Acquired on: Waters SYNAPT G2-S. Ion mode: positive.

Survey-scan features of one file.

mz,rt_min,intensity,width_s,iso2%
301.075,11.96,3.7e2,39,-
707.507,11.96,3.2e2,7,-
894.703,11.96,2.7e2,9,-
945.735,11.96,2.3e2,8,-
732.504,11.98,9.1e2,10,-
593.421,11.98,7.1e2,13,-
677.507,11.98,7.0e2,9,-
688.473,11.98,5.4e2,9,-
795.725,11.98,5.1e2,26,-
872.763,11.98,4.9e2,20,-
703.547,11.98,4.3e2,18,-
754.690,11.98,3.8e2,16,-
835.604,11.98,2.5e2,12,-
744.543,11.98,2.1e2,12,-
826.624,11.99,8.4e2,62,-
811.585,11.99,4.8e2,36,-
906.693,11.99,4.5e2,7,-
700.520,11.99,3.7e2,10,-
614.484,11.99,3.6e2,36,-
861.673,11.99,3.6e2,9,-
661.534,11.99,3.0e2,12,-
534.313,11.99,2.8e2,21,-
414.269,11.99,2.8e2,14,-
814.680,11.99,2.7e2,10,-
435.199,11.99,2.0e2,6,-
649.479,12.01,1.4e3,20,-
752.568,12.01,8.5e2,6,-
921.739,12.01,5.4e2,21,-
150.113,12.01,4.5e2,58,-
831.654,12.01,3.9e2,9,-
605.388,12.01,3.6e2,9,-
194.118,12.01,3.0e2,20,-
840.716,12.01,2.8e2,11,-
125.083,12.01,2.6e2,18,-
277.192,12.01,2.5e2,6,-
627.430,12.01,2.4e2,6,-
705.503,12.03,8.8e2,32,-
667.456,12.03,5.2e2,13,-
842.710,12.03,4.8e2,16,-
228.204,12.03,3.1e2,17,-
565.517,12.03,3.0e2,27,-
905.748,12.03,2.9e2,16,-
672.530,12.03,2.8e2,6,-
189.113,12.03,2.3e2,10,-
847.755,12.03,2.1e2,12,-
774.606,12.05,8.0e2,13,-
650.481,12.05,5.9e2,19,-
867.682,12.05,5.0e2,69,-
892.669,12.05,4.8e2,48,-
215.126,12.05,4.4e2,34,-
871.739,12.05,3.9e2,21,-
512.414,12.05,3.8e2,28,-
230.140,12.05,3.7e2,35,-
706.515,12.05,3.5e2,26,-
638.395,12.05,3.4e2,18,-
843.668,12.06,7.5e2,7,-
593.416,12.06,7.1e2,38,-
633.505,12.06,6.6e2,20,-
747.559,12.06,5.2e2,15,-
761.567,12.06,4.7e2,6,-
388.393,12.06,4.6e2,18,-
651.479,12.06,4.4e2,20,-
148.087,12.06,3.3e2,16,-
828.660,12.06,2.9e2,4,-
714.586,12.06,2.7e2,30,-
268.264,12.06,2.7e2,8,-
236.167,12.06,2.6e2,15,-
751.569,12.08,1.6e3,9,-
696.583,12.08,5.3e2,14,-
483.219,12.08,4.5e2,44,-
635.489,12.08,4.2e2,9,-
845.676,12.08,4.2e2,26,-
830.679,12.08,4.2e2,18,-
730.572,12.08,3.0e2,26,-
901.808,12.08,2.8e2,10,-
696.648,12.08,2.5e2,24,-
445.255,12.08,2.5e2,14,-
751.572,12.10,1.3e3,13,-
776.535,12.10,7.4e2,51,-
832.693,12.10,7.2e2,18,-
575.500,12.10,4.5e2,23,-
818.626,12.10,4.0e2,22,-
827.619,12.10,3.3e2,6,-
702.526,12.10,3.3e2,11,-
825.771,12.10,2.7e2,11,-
740.678,12.10,2.7e2,7,-
639.486,12.10,2.6e2,17,-
684.202,12.10,2.4e2,14,-
796.738,12.13,1.5e3,27,-
227.201,12.13,1.3e3,65,-
848.774,12.13,9.8e2,8,-
803.658,12.13,8.0e2,11,-
667.449,12.13,7.3e2,7,-
787.618,12.13,7.0e2,31,-
865.674,12.13,5.5e2,9,-
702.536,12.13,5.5e2,31,-
820.650,12.13,5.0e2,17,-
813.641,12.13,4.9e2,9,-
442.302,12.13,4.7e2,8,-
859.707,12.13,4.7e2,44,-
813.693,12.13,4.6e2,84,-
335.167,12.13,4.6e2,29,-
863.788,12.13,4.3e2,31,-
570.456,12.13,4.1e2,21,-
855.693,12.13,3.6e2,7,-
875.787,12.13,3.6e2,18,-
488.393,12.13,3.6e2,39,-
195.122,12.13,3.6e2,11,-
773.606,12.13,3.5e2,10,-
819.630,12.13,3.5e2,11,-
509.456,12.13,3.4e2,39,-
771.640,12.13,3.4e2,18,-
657.585,12.13,3.3e2,9,-
563.503,12.13,3.1e2,7,-
759.563,12.13,3.0e2,17,-
656.494,12.13,3.0e2,9,-
273.167,12.13,2.9e2,17,-
658.515,12.13,2.9e2,14,-
793.705,12.13,2.3e2,11,-
856.672,12.13,2.2e2,10,-
460.193,12.13,2.1e2,10,-
661.536,12.14,4.8e2,12,-
577.444,12.14,4.8e2,5,-
839.655,12.14,4.2e2,18,-
621.452,12.14,4.2e2,10,-
846.704,12.14,3.9e2,17,-
695.593,12.14,3.9e2,8,-
905.691,12.14,3.8e2,10,-
594.459,12.14,3.8e2,13,-
838.661,12.14,3.6e2,28,-
363.310,12.14,3.5e2,11,-
915.680,12.14,3.2e2,41,-
634.506,12.14,3.1e2,11,-
430.243,12.14,3.0e2,13,-
511.325,12.14,3.0e2,9,-
795.608,12.14,2.5e2,12,-
831.690,12.16,7.9e2,12,-
831.661,12.16,6.5e2,9,-
696.574,12.16,6.3e2,8,-
733.511,12.16,5.3e2,55,-
782.590,12.16,5.2e2,17,-
872.769,12.16,4.7e2,11,-
816.714,12.16,4.3e2,23,-
868.687,12.16,4.3e2,38,-
656.581,12.16,4.0e2,37,-
561.359,12.16,3.2e2,30,-
820.566,12.16,3.1e2,17,-
467.409,12.16,3.0e2,18,-
734.551,12.16,3.0e2,11,-
468.387,12.16,2.7e2,21,-
637.472,12.16,2.7e2,9,-
813.601,12.16,2.7e2,10,-
654.602,12.18,5.4e2,11,-
790.594,12.18,4.1e2,21,-
393.298,12.18,3.9e2,66,-
731.575,12.18,3.6e2,23,-
689.530,12.18,3.0e2,16,-
240.269,12.18,2.5e2,10,-
551.345,12.18,2.4e2,12,-
744.581,12.18,2.1e2,8,-
230.248,12.19,1.4e3,145,-
505.183,12.19,1.0e3,29,-
719.519,12.19,9.9e2,34,-
677.510,12.19,8.4e2,33,-
856.687,12.19,5.9e2,23,-
735.539,12.19,5.0e2,20,-
851.251,12.19,4.7e2,5,-
698.594,12.19,4.6e2,34,-
614.482,12.19,4.3e2,58,-
743.521,12.19,4.1e2,23,-
814.641,12.19,3.9e2,22,-
746.555,12.19,2.9e2,21,-
552.504,12.19,2.6e2,10,-
853.665,12.19,2.5e2,20,-
425.323,12.19,2.5e2,10,-
797.624,12.19,2.1e2,7,-
539.381,12.21,1.5e3,6,-
523.411,12.21,5.5e2,6,-
686.554,12.21,4.0e2,29,-
759.555,12.21,4.0e2,19,-
351.099,12.21,3.7e2,27,-
777.547,12.21,3.3e2,8,-
743.453,12.21,2.3e2,9,-
489.287,12.23,7.0e2,51,-
103.956,12.23,6.2e2,122,-
815.639,12.23,6.1e2,18,-
837.771,12.23,5.4e2,38,-
557.407,12.23,5.0e2,27,-
517.334,12.23,4.8e2,73,-
698.584,12.23,4.7e2,22,-
690.485,12.23,4.3e2,25,-
884.752,12.23,4.2e2,36,-
853.724,12.23,4.1e2,23,-
484.254,12.23,4.1e2,24,-
859.693,12.23,4.0e2,5,-
871.656,12.23,3.9e2,78,-
671.454,12.23,3.5e2,14,-
802.636,12.23,3.4e2,43,-
681.574,12.23,3.1e2,16,-
534.316,12.23,2.9e2,8,-
490.211,12.23,2.5e2,12,-
855.733,12.23,2.4e2,7,-
845.694,12.25,7.2e2,8,-
689.470,12.25,6.0e2,7,-
719.527,12.25,5.6e2,10,-
458.274,12.25,4.1e2,34,-
841.723,12.25,4.1e2,14,-
904.734,12.25,3.9e2,14,-
856.729,12.25,3.8e2,19,-
668.546,12.25,3.8e2,9,-
807.723,12.25,3.8e2,24,-
692.490,12.25,3.6e2,26,-
821.646,12.25,3.5e2,20,-
745.582,12.25,3.5e2,7,-
835.761,12.25,3.4e2,10,-
233.078,12.25,3.4e2,18,-
600.472,12.25,2.9e2,9,-
817.626,12.25,2.8e2,5,-
538.489,12.25,2.5e2,10,-
435.198,12.25,2.5e2,16,-
920.746,12.25,2.3e2,17,-
733.536,12.26,9.8e2,24,-
601.426,12.26,6.6e2,11,-
720.519,12.26,5.9e2,20,-
402.357,12.26,5.8e2,72,-
789.621,12.26,5.1e2,15,-
701.531,12.26,4.9e2,24,-
712.605,12.26,4.7e2,32,-
677.498,12.26,4.7e2,5,-
914.679,12.26,4.6e2,13,-
733.576,12.26,4.2e2,6,-
789.595,12.26,4.1e2,17,-
718.565,12.26,3.8e2,26,-
830.632,12.26,3.2e2,7,-
627.429,12.26,2.9e2,9,-
882.701,12.26,1.9e2,9,-
919.697,12.28,7.4e2,7,-
828.708,12.28,4.4e2,70,-
917.691,12.28,4.3e2,36,-
312.362,12.28,4.2e2,32,-
802.695,12.28,3.5e2,40,-
854.726,12.28,3.5e2,10,-
368.425,12.28,3.0e2,36,-
194.118,12.28,2.9e2,13,-
996.754,12.28,2.7e2,15,-
877.720,12.28,2.6e2,21,-
693.525,12.28,2.5e2,6,-
268.263,12.28,2.2e2,19,-
717.506,12.30,8.8e2,20,-
281.051,12.30,6.3e2,5,-
858.700,12.30,6.3e2,26,-
539.353,12.30,4.7e2,7,-
863.633,12.30,4.5e2,29,-
704.546,12.30,3.6e2,25,-
952.727,12.30,3.5e2,7,-
726.620,12.30,3.4e2,8,-
377.326,12.30,3.2e2,16,-
915.668,12.30,2.5e2,8,-
308.206,12.30,2.2e2,10,-
740.641,12.30,1.8e2,7,-
827.630,12.31,7.4e2,12,-
826.616,12.31,5.1e2,8,-
556.442,12.31,4.4e2,24,-
799.617,12.31,3.7e2,17,-
770.554,12.31,3.6e2,8,-
767.691,12.31,2.6e2,16,-
900.801,12.33,6.1e2,22,-
818.660,12.33,6.0e2,20,-
748.555,12.33,5.7e2,20,-
717.564,12.33,4.6e2,30,-
658.509,12.33,4.4e2,16,-
820.625,12.33,4.4e2,31,-
731.576,12.33,3.8e2,15,-
678.477,12.33,3.7e2,12,-
283.173,12.33,3.0e2,8,-
701.576,12.33,2.9e2,13,-
646.463,12.33,2.5e2,18,-
746.566,12.33,2.2e2,7,-
538.359,12.35,8.0e2,13,-
855.690,12.35,5.5e2,11,-
173.079,12.35,4.6e2,41,-
683.519,12.35,2.9e2,10,-
894.692,12.35,2.8e2,13,-
777.535,12.35,2.7e2,7,-
551.438,12.35,2.7e2,8,-
749.534,12.35,2.6e2,10,-
923.745,12.35,2.6e2,11,-
876.708,12.35,2.6e2,10,-
656.490,12.35,2.5e2,12,-
446.266,12.35,2.4e2,7,-
847.755,12.35,2.4e2,11,-
844.685,12.37,8.8e2,40,-
815.661,12.37,5.7e2,11,-
823.762,12.37,5.3e2,8,-
870.707,12.37,5.3e2,14,-
351.141,12.37,4.0e2,40,-
509.457,12.37,3.9e2,8,-
527.245,12.37,3.9e2,22,-
790.587,12.37,3.1e2,9,-
793.704,12.37,2.8e2,11,-
841.667,12.39,1.2e3,36,-
815.652,12.39,1.2e3,46,-
429.240,12.39,1.2e3,43,-
857.697,12.39,1.1e3,20,-
834.752,12.39,9.0e2,24,-
747.552,12.39,8.8e2,16,-
801.633,12.39,7.5e2,26,-
849.772,12.39,7.3e2,52,-
700.571,12.39,6.8e2,12,-
727.539,12.39,5.8e2,15,-
133.086,12.39,5.7e2,37,-
827.621,12.39,5.4e2,22,-
743.526,12.39,5.3e2,18,-
731.517,12.39,4.9e2,29,-
776.619,12.39,4.8e2,37,-
535.468,12.39,4.8e2,15,-
825.691,12.39,4.6e2,71,-
379.193,12.39,4.4e2,32,-
675.514,12.39,4.3e2,17,-
773.652,12.39,4.1e2,14,-
871.730,12.39,4.1e2,11,-
896.713,12.39,4.1e2,38,-
761.564,12.39,4.0e2,14,-
740.671,12.39,3.8e2,10,-
664.458,12.39,3.8e2,14,-
882.683,12.39,3.7e2,13,-
849.619,12.39,3.6e2,34,-
572.487,12.39,3.5e2,32,-
788.576,12.39,3.3e2,7,-
552.505,12.39,3.3e2,18,-
494.352,12.39,3.1e2,23,-
839.713,12.39,3.1e2,17,-
665.380,12.39,2.9e2,12,-
171.149,12.41,1.0e3,258,-
476.407,12.41,4.8e2,7,-
881.694,12.41,3.7e2,18,-
773.566,12.41,3.1e2,20,-
908.713,12.41,2.6e2,15,-
789.634,12.43,8.8e2,27,-
919.722,12.43,5.0e2,47,-
877.648,12.43,4.8e2,110,-
853.728,12.43,4.3e2,23,-
833.689,12.43,4.3e2,50,-
512.414,12.43,4.1e2,20,-
759.549,12.43,4.0e2,33,-
859.679,12.43,3.2e2,17,-
791.586,12.43,2.8e2,14,-
732.531,12.43,2.7e2,12,-
742.614,12.43,2.5e2,11,-
179.064,12.43,2.5e2,9,-
521.453,12.43,2.4e2,14,-
858.704,12.45,7.0e2,19,-
776.541,12.45,5.7e2,9,-
920.694,12.45,4.1e2,8,-
121.040,12.45,3.7e2,17,-
883.712,12.46,5.9e2,45,-
1052.817,12.46,5.6e2,12,-
869.710,12.46,5.4e2,9,-
283.263,12.46,4.8e2,18,-
869.687,12.46,4.6e2,10,-
754.690,12.46,4.4e2,15,-
838.659,12.46,4.0e2,6,-
451.171,12.46,3.2e2,28,-
685.437,12.46,2.6e2,32,-
771.550,12.46,2.3e2,8,-
228.269,12.46,2.2e2,16,-
803.649,12.48,9.7e2,24,-
870.741,12.48,6.0e2,17,-
734.543,12.48,5.8e2,17,-
827.645,12.48,5.6e2,8,-
790.634,12.48,5.0e2,10,-
820.559,12.48,4.3e2,16,-
815.595,12.48,4.2e2,13,-
700.518,12.48,4.0e2,14,-
712.608,12.48,3.7e2,24,-
829.721,12.48,3.5e2,10,-
187.126,12.48,3.3e2,25,-
872.776,12.48,3.3e2,12,-
858.685,12.48,3.3e2,13,-
814.700,12.48,3.2e2,10,-
798.666,12.48,2.8e2,7,-
729.562,12.48,2.7e2,20,-
563.501,12.48,2.7e2,19,-
773.676,12.48,1.8e2,10,-
795.723,12.50,4.7e2,38,-
922.737,12.50,4.3e2,58,-
575.500,12.50,3.5e2,20,-
726.622,12.50,3.5e2,9,-
901.801,12.50,3.4e2,23,-
775.575,12.50,2.5e2,7,-
894.698,12.50,2.1e2,5,-
644.500,12.50,1.8e2,8,-
830.669,12.51,6.8e2,18,-
593.419,12.51,5.7e2,26,-
720.525,12.51,5.3e2,34,-
539.356,12.51,4.7e2,4,-
556.441,12.51,3.6e2,20,-
788.686,12.51,3.5e2,7,-
334.338,12.51,3.5e2,20,-
842.682,12.51,3.3e2,7,-
